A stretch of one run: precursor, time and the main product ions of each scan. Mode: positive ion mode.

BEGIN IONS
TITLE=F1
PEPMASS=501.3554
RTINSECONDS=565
501.3555 100
499.3727 49
484.3484 6
227.1759 6
211.1105 6
206.0797 6
205.1550 6
201.1293 6
189.1653 7
187.1477 12
177.1619 12
173.0990 6
147.1136 7
119.0831 7
END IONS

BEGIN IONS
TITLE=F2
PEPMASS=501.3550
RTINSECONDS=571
501.3564 100
499.3758 27
498.3656 4
483.3368 4
381.3135 4
347.2616 5
341.2033 4
327.2640 4
261.1790 4
235.1769 5
219.1390 4
207.1396 4
163.1485 4
159.1144 4
END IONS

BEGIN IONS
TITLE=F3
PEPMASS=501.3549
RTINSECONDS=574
501.3549 100
499.3709 51
481.3656 8
353.1991 7
301.2066 9
207.1699 7
177.1663 9
173.1307 9
163.1467 13
159.1131 7
149.1302 8
145.0991 8
119.0872 9
95.0870 9
END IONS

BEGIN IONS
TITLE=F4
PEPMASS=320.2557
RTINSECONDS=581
320.2527 100
284.1263 13
257.2213 14
207.1709 19
171.1142 21
159.1130 17
151.1121 22
145.0945 16
137.0603 41
133.0986 15
121.1000 17
107.0846 18
105.0722 35
91.0590 13
END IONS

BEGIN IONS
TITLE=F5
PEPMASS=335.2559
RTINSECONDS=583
335.2515 14
268.3006 14
203.1027 16
177.0899 87
175.0743 16
173.1361 15
162.0669 47
159.1133 21
149.0986 15
146.0653 16
145.0664 100
137.0633 16
131.0529 25
115.0545 14
END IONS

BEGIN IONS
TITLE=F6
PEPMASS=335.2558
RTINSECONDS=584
268.2981 29
241.2695 10
178.0917 23
177.0901 84
162.0674 49
149.1279 10
146.0683 17
145.0648 100
143.0867 10
143.0444 10
137.0598 23
117.0692 31
115.0541 19
105.0694 10
END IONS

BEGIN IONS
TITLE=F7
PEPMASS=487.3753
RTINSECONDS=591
487.3750 100
485.3498 15
485.2770 4
381.2094 5
297.1755 5
245.1536 5
219.1346 6
177.1629 6
163.1466 5
161.1306 6
161.0945 5
159.1199 5
145.0988 5
135.1178 9
END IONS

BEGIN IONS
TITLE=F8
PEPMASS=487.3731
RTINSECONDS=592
487.3747 100
485.3566 9
485.3246 10
250.1786 8
189.1607 9
179.1103 7
177.1614 15
175.1482 7
149.0950 11
147.1175 7
145.1038 8
135.1157 7
132.0993 7
119.0842 8
END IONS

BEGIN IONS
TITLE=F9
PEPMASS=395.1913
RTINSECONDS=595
378.3267 21
333.0243 21
312.2859 23
272.1288 25
257.1418 24
238.1136 30
173.0800 27
159.1181 35
155.0703 100
137.0607 31
135.0807 26
133.0668 22
127.0734 21
99.0448 20
END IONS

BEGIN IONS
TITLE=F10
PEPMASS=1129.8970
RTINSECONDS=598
361.3003 3
360.2984 29
359.2964 100
342.2874 4
341.2842 14
323.2723 5
263.2000 3
249.1843 3
223.1685 3
209.1527 3
195.1371 4
177.1629 3
163.1476 3
149.1321 3
END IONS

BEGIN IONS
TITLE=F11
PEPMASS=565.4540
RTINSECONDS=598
360.2972 29
359.2936 100
341.2828 19
323.2744 15
263.2006 11
249.1842 17
209.1524 13
195.1371 17
177.1631 14
163.1476 18
149.1322 28
135.1162 19
121.1012 12
109.1000 14
END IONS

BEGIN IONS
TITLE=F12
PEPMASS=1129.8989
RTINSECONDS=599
361.3007 5
360.2984 42
359.2975 100
342.2866 6
341.2839 21
323.2734 8
263.2000 5
249.1841 5
209.1528 4
195.1377 5
177.1633 4
169.1220 4
163.1479 4
149.1324 5
END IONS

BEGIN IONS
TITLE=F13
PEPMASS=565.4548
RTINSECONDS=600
360.2967 30
359.2938 100
341.2837 17
323.2715 16
263.1995 13
249.1857 16
209.1525 13
195.1372 23
177.1627 21
163.1472 25
149.1316 27
135.1160 24
121.1008 14
109.1006 12
END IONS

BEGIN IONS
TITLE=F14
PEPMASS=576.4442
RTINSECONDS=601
399.2896 15
381.2756 5
360.2952 5
359.2938 15
341.2854 6
302.1435 14
301.1400 100
263.2016 7
177.1633 5
177.1284 5
163.1457 6
149.1321 7
149.0224 7
135.1161 7
END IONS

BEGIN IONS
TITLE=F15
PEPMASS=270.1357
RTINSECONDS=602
240.1241 97
231.1189 9
219.1199 33
217.1218 30
211.1187 25
210.1145 100
207.0906 15
203.1048 62
202.0978 24
197.1034 9
196.0986 49
195.0913 37
189.0904 13
188.0831 19
END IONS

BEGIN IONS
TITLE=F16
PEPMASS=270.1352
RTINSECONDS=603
240.1253 67
231.1189 13
219.1201 41
217.1214 27
211.1188 26
210.1140 100
209.1041 9
207.0886 9
203.1053 59
202.0980 29
196.0983 45
195.0901 41
189.0891 14
188.0827 21
END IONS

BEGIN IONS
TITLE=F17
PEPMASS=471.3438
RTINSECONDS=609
471.3470 100
407.3282 12
235.1651 21
189.1638 19
187.1446 12
185.1273 12
165.0914 16
163.1478 15
161.1322 11
155.0088 13
151.1071 16
135.1162 34
133.1001 23
119.0844 13
END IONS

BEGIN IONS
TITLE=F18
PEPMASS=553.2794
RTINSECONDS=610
553.2790 100
551.3522 13
535.2684 3
526.2884 4
525.2823 7
524.2399 3
510.2625 5
509.2490 8
465.2312 4
452.2614 3
394.2691 3
359.2864 3
283.1897 3
259.1623 3
END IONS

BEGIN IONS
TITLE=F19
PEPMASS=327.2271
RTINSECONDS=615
327.2273 100
325.2151 11
245.2198 15
184.0016 10
169.1035 10
165.1380 12
162.1357 11
153.1298 11
145.1011 14
135.1181 16
131.0450 11
121.1020 11
95.0844 20
91.0510 17
END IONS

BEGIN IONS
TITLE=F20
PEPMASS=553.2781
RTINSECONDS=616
553.2780 100
551.3572 14
536.2741 4
535.2691 5
525.2839 12
509.2507 14
481.2630 5
465.2261 5
317.1892 5
289.1741 5
277.2152 5
275.1942 5
161.1333 7
133.0973 5
END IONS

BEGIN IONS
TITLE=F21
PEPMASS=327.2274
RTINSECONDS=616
327.2269 100
325.2118 23
227.1777 8
223.1630 12
221.1129 8
203.1019 8
189.1642 9
186.2178 8
181.1198 8
173.0840 8
162.1508 8
121.1017 14
117.0286 9
95.0848 12
END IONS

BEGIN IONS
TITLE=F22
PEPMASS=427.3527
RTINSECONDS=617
206.1275 5
205.1203 15
191.1057 3
166.0923 14
165.0896 100
159.1122 3
151.0745 6
150.0954 5
149.0958 26
137.0947 10
135.1187 5
133.1009 3
109.1018 5
95.0868 3
END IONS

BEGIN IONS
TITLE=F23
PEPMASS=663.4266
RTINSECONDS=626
663.4274 100
661.4454 6
606.4122 5
605.4218 5
361.2623 29
361.2135 6
360.2575 75
359.2532 76
356.2553 6
345.1779 5
328.2356 9
327.2276 51
324.2551 9
323.2544 15
END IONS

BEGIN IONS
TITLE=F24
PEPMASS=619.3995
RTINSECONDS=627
619.4008 100
617.4301 2
562.3947 4
561.3959 5
455.9727 2
327.2356 2
324.2509 2
323.2532 54
323.1882 2
321.2374 5
320.2261 6
319.2223 20
301.1501 2
180.1033 2
END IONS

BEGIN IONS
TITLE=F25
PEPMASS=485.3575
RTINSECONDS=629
485.3573 100
405.3137 5
340.2224 6
322.2779 6
321.2743 18
215.1737 6
187.1492 5
185.1311 6
173.1326 5
163.1506 6
147.1171 5
146.0603 5
144.0888 4
135.1167 4
END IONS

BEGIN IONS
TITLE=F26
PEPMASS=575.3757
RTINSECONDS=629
575.3738 100
573.3715 4
519.3821 4
517.3743 9
351.2152 3
317.2051 4
289.1756 5
283.1990 3
279.1879 4
261.1460 4
165.0904 6
155.0643 3
133.0976 4
108.0578 4
END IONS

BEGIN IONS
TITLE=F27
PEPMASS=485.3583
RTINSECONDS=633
485.3573 100
322.2771 5
321.2739 27
294.8081 2
277.2153 2
211.1572 2
208.0914 2
201.1641 2
191.1771 1
187.1462 2
173.1337 2
167.0840 1
109.1038 2
105.0683 3
END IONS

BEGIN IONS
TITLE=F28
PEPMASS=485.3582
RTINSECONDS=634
485.3572 100
483.3516 2
483.3062 2
482.3636 2
322.2801 7
321.2747 25
221.1128 2
187.0705 2
173.1305 2
159.1125 2
135.1159 2
121.1009 2
109.1017 2
95.0881 2
END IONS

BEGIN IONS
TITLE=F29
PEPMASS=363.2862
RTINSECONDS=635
363.2828 100
361.2307 23
348.9410 12
339.2208 14
321.2072 43
264.1675 12
218.1170 12
209.0798 15
187.0544 13
144.0852 15
143.0872 14
133.1003 13
109.1017 14
106.0506 12
END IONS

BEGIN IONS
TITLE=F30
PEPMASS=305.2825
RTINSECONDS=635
287.2355 60
269.2225 36
227.1776 32
201.1626 100
189.1679 34
173.1294 52
159.1178 49
147.1164 41
145.0979 53
133.1005 63
121.1011 56
119.0848 31
105.0685 59
95.0860 35
END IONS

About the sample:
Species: Homo sapiens
MS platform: maXis
Study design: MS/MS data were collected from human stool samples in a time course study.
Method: maXis instrument, MS/MS
Material: stool
Study: Human Stool Study from Human Stool
